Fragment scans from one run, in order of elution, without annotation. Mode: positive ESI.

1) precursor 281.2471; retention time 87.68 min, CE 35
Product m/z,intensity
263.2902,100
245.1613,59
199.1886,11
205.2252,11
239.0919,8
211.2160,8
148.8704,8
193.2029,8
147.0144,7
245.7889,5

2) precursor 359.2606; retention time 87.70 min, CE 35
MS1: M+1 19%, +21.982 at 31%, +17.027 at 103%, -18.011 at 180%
Product m/z,intensity
341.2287,100
251.2245,19
247.2470,9
265.2551,6
323.2952,4
315.0097,3
187.1183,2
328.0107,2

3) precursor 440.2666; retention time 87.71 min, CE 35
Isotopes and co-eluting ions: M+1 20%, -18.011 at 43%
Product m/z,intensity
422.1610,100
295.2858,22
405.4309,11
353.3159,10
293.1571,10
245.1212,7
148.9604,7
423.2973,7
333.3109,7
232.2695,6

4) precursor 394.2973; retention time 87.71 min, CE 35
Product m/z,intensity
376.3864,100
341.1737,64
347.8458,24
358.3416,19
185.0031,15
352.3418,12
124.8545,11
143.0193,11
363.2184,10
306.0962,10

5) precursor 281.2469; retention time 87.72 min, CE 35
Product m/z,intensity
245.2734,100
263.2946,76
239.2425,25
205.1382,11
161.2016,7
129.1560,7
188.9130,6
149.1724,6
147.0357,5
199.2154,5

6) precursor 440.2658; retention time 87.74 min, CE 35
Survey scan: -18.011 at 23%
Product m/z,intensity
421.9451,100
387.1015,19
423.1229,17
353.3494,15
201.1815,14
383.8380,12
370.7262,12
366.1515,11
189.0240,10
269.2169,9

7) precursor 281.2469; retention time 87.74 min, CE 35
Product m/z,intensity
263.1699,100
245.1980,61
239.0888,17
175.1582,11
205.1320,10
168.9125,9
189.1083,8
149.0104,7
135.1017,6
253.2539,6

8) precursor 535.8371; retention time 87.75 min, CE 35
Product m/z,intensity
517.4980,100
462.1836,36
518.9862,35
483.0073,31
365.6963,27
408.8831,27
309.1611,24
433.3644,24
389.7516,23
287.1570,18

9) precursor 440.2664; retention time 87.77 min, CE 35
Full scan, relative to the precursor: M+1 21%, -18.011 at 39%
Product m/z,intensity
422.3429,100
381.7066,57
281.3457,33
404.3154,31
352.9354,30
335.3668,25
357.2697,23
237.1812,23
340.7882,23
423.1046,23

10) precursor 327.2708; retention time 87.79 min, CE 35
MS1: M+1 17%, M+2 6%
Product m/z,intensity
310.1099,100
297.2620,69
279.2615,40
292.3384,14
311.2150,13
228.2003,10
234.0226,8
282.1205,7
214.1432,5
293.2735,4

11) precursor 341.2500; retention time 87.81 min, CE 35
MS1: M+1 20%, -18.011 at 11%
Product m/z,intensity
325.2850,100
324.6743,12
326.0443,4
306.7625,2

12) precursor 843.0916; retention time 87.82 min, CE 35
Product m/z,intensity
776.7162,100
588.9455,57
786.9208,37
834.7422,25
542.2075,17
796.8764,14
713.4492,12

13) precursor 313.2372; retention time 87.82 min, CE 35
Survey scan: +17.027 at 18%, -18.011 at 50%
Product m/z,intensity
295.0571,100
277.1870,9
272.1957,8
254.3062,6
301.8593,4
196.7664,4
200.9744,3
211.1599,3
285.1212,3
253.1178,3

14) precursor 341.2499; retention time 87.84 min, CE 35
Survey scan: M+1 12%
Product m/z,intensity
323.3274,100
247.0456,5
299.2496,4
211.0293,3
173.0114,2
305.2689,2
245.0428,2

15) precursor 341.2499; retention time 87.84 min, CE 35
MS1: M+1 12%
Product m/z,intensity
325.3018,100
307.2451,11
249.2614,4
294.2051,4
301.2370,3
333.8272,2

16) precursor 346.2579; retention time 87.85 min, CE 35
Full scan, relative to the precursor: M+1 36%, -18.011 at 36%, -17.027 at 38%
Product m/z,intensity
328.3185,100
293.2229,43
310.2804,33
329.2031,29
311.0699,25
275.2077,23
296.9028,16
305.0524,9
228.9271,8
151.0953,8

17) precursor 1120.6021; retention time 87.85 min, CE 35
Product m/z,intensity
1004.5173,100
790.7292,52
666.1364,44
536.7262,37
558.6035,28
890.3784,27
1102.7709,19

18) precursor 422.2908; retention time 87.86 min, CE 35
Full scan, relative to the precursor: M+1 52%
Product m/z,intensity
404.2448,100
403.3656,35
386.9368,35
405.0351,34
355.3664,26
264.8760,24
189.0026,22
258.9456,21
281.1187,17
279.0687,15

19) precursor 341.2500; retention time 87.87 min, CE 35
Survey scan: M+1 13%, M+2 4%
Product m/z,intensity
323.3502,100
247.2674,6
305.2919,4
299.2389,2

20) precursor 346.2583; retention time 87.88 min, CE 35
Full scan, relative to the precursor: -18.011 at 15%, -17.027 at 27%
Product m/z,intensity
328.0853,100
279.2417,84
329.0052,53
225.2078,26
155.0032,25
199.1690,24
275.2992,22
261.2794,22
209.1542,20
293.1368,18

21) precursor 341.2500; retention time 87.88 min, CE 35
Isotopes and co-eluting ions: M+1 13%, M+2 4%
Product m/z,intensity
325.2007,100
301.1779,5
123.1250,3
312.1448,3
307.0409,3
276.2858,2
279.3316,2

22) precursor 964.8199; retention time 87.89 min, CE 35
Product m/z,intensity
928.4987,100
946.6882,60
601.7347,50
732.0596,45
810.5053,42
561.0317,26
422.1856,25
929.2648,19
920.3913,18
941.7574,17

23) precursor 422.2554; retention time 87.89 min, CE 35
Product m/z,intensity
404.0408,100
355.3998,71
387.1860,67
238.9868,41
369.1240,31
373.2127,23
265.2727,22
267.2267,20
251.1422,19
171.1174,19

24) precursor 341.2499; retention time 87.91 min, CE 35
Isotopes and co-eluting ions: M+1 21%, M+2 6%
Product m/z,intensity
323.2376,100
247.2108,7
305.2773,5
135.0990,2
259.2642,2

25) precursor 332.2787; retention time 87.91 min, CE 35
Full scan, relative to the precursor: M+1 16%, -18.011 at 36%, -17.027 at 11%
Product m/z,intensity
314.2152,100
315.1710,92
279.0997,46
290.9934,35
169.9471,32
168.9763,29
297.2072,22
157.0371,19
269.0642,18
203.1529,18

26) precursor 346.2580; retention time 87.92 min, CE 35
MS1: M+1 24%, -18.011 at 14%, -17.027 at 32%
Product m/z,intensity
328.1620,100
279.3449,94
329.0702,61
310.0982,48
297.1689,30
168.8694,29
275.3137,25
310.9677,21
183.0594,18
209.1536,18

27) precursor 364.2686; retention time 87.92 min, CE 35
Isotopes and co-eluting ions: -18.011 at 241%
Product m/z,intensity
346.0414,100
329.0683,82
347.2052,63
356.0476,49
123.1594,38
315.1918,31
318.3615,28
282.1049,20
354.9501,20
225.2303,19

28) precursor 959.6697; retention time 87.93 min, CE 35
Product m/z,intensity
381.2718,100
297.0668,83
922.9034,79
317.7514,58
741.4476,43
915.0728,42
878.0581,37
440.6890,17

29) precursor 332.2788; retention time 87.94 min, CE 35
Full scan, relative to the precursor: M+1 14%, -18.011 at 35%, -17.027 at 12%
Product m/z,intensity
314.9790,100
279.1661,35
313.8886,23
283.2326,18
227.2137,14
241.2479,11
255.0768,11
219.2076,10
290.9542,10
287.2835,10

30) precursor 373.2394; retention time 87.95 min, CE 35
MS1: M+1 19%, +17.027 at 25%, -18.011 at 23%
Product m/z,intensity
355.4071,100
354.7866,77
279.3185,23
281.2819,17
356.1334,15
194.8746,9
168.9230,8
265.2115,7
215.0880,7
225.1361,7

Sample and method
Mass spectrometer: LTQ-FT (Thermo Fisher Scientific)
Run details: blank or medium control
Dataset: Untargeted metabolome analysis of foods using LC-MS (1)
